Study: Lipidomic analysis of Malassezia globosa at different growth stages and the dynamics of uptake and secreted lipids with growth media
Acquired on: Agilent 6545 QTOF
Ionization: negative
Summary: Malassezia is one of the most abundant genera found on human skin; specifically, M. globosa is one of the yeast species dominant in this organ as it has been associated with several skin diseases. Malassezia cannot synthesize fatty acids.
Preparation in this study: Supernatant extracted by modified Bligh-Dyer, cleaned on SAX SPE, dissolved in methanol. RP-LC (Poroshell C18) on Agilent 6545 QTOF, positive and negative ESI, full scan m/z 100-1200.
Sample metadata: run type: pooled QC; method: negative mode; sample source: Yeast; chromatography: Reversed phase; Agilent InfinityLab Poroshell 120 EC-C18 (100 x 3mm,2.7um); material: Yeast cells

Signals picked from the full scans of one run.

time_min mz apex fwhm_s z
2.03 505.299 3.3e3 4 -
2.04 339.201 2.1e4 5 -
2.04 435.294 1.7e4 5 -
2.04 808.580 9.8e3 3 -
2.04 434.297 4.7e3 5 -
2.04 731.495 4.6e3 4 -
2.04 838.585 3.5e3 3 -
2.04 325.186 3.4e4 5 1
2.04 467.303 1.5e4 4 1
2.04 813.590 1.2e4 3 1
2.04 297.154 5.4e3 5 -
2.04 507.294 3.4e3 4 -
2.05 718.482 4.1e3 4 1
2.05 337.206 3.3e3 5 -
2.05 518.350 3.6e3 3 1
2.07 852.600 4.8e3 2 1
2.09 460.308 1.4e4 3 1
2.10 431.301 3.3e3 6 1
2.12 315.255 6.5e3 4 1
2.17 430.298 8.9e3 7 -
2.21 284.224 3.7e3 4 1
2.22 334.240 1.6e4 3 1
2.25 358.240 4.4e3 3 1
2.32 132.868 1.1e4 241 -
2.44 134.865 1.1e4 214 -
2.45 325.186 3.7e3 10 1
2.56 310.240 7.6e3 4 1
2.56 591.356 2.0e4 4 1
2.59 968.006 4.3e3 103 -
2.65 1033.988 8.4e4 103 -
2.71 854.580 3.5e3 4 -
2.71 251.203 4.1e3 3 1
2.80 465.287 1.0e4 4 1
2.87 839.570 1.0e4 3 1
2.87 325.186 3.5e3 3 1
2.88 419.282 1.7e5 3 1
2.88 455.258 5.1e3 3 1
2.88 463.289 3.6e3 3 1
2.88 298.240 5.7e3 3 -
3.03 336.256 4.3e4 4 1
3.05 360.256 6.1e3 4 1
3.30 386.272 3.6e3 4 1
3.32 324.256 4.4e3 4 1
3.34 291.198 3.9e3 3 1
3.56 336.256 3.4e3 4 -
3.74 968.006 4.3e3 33 -
3.75 312.256 1.6e5 4 1
3.75 112.986 1.2e4 6 1
3.75 625.519 6.4e3 3 1
3.75 375.252 3.4e3 3 1
3.84 1033.988 8.5e4 73 -
4.02 1034.991 1.8e4 74 -
4.03 170.833 4.1e3 29 -
4.10 271.229 2.2e4 4 1
4.25 338.272 1.1e5 4 1
4.45 326.271 4.7e3 4 -
4.45 338.271 7.1e3 5 1
4.48 271.229 5.1e3 4 -
4.59 838.586 4.5e3 4 1
4.68 297.244 6.5e3 5 1
4.78 838.585 4.5e3 4 1
4.78 326.271 4.5e3 5 1
5.08 297.245 4.5e3 4 -
5.18 285.245 3.9e3 5 1
5.21 1033.988 8.9e4 110 -
5.26 797.559 5.9e3 4 1
5.30 301.218 4.9e3 4 -
5.92 340.287 6.1e4 4 1
6.02 445.319 3.3e3 4 1
6.07 489.345 3.6e3 4 1
6.09 533.372 3.9e3 4 1
6.13 339.234 1.8e4 4 1
6.20 327.234 5.0e3 3 1
6.23 253.218 3.9e3 3 1
6.27 299.261 1.8e4 4 1
6.28 283.265 4.4e3 84 -
6.33 203.016 4.2e3 28 -
6.38 968.005 4.7e3 51 -
6.43 311.170 5.4e3 3 1
6.44 325.185 8.3e3 3 1
6.44 339.201 5.5e3 4 1
6.48 303.234 1.7e4 3 1
6.56 299.261 4.9e3 4 1
6.57 822.591 6.7e3 3 1
6.58 202.019 3.8e3 8 -
6.61 442.269 4.4e3 4 -
6.61 469.285 4.2e3 3 -
6.61 471.278 1.9e4 4 1
6.61 666.539 1.3e4 2 -
6.61 445.280 9.3e3 3 1
6.61 368.319 7.3e3 2 1
6.61 444.282 6.3e3 3 -
6.61 325.185 5.7e3 5 1
6.61 501.271 4.2e3 3 -
6.61 403.269 3.3e3 3 1
6.62 429.269 7.0e4 3 1
6.62 667.536 5.8e4 2 1
6.62 428.272 1.7e4 3 -
6.62 470.281 1.4e4 3 -
6.62 339.201 5.1e3 6 1
